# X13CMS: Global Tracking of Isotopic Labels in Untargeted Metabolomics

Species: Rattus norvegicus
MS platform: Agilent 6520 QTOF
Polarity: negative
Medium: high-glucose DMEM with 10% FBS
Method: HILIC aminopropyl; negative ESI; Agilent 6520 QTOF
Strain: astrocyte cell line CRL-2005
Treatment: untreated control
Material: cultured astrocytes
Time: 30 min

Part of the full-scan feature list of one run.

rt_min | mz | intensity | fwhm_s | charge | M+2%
43.10 | 232.972 | 3.7e3 | 81 | - | -
43.14 | 285.098 | 3.2e3 | 645 | - | -
43.34 | 362.047 | 4.6e3 | 29 | - | -
43.43 | 194.904 | 9.3e3 | 37 | - | -
43.62 | 179.049 | 2.8e3 | 96 | - | -
43.70 | 232.973 | 3.8e3 | 12 | - | -
43.84 | 136.988 | 2.4e3 | 33 | - | -
44.08 | 285.097 | 3.4e3 | 35 | - | -
44.14 | 136.987 | 2.3e3 | 10 | - | -
44.18 | 194.935 | 4.1e3 | 15 | - | -
44.37 | 247.048 | 3.2e3 | 21 | - | -
44.37 | 261.066 | 2.2e3 | 29 | - | -
44.67 | 194.904 | 3.1e3 | 8 | - | -
44.70 | 194.936 | 3.7e3 | 8 | - | -
44.78 | 113.020 | 2.6e3 | 5 | - | -
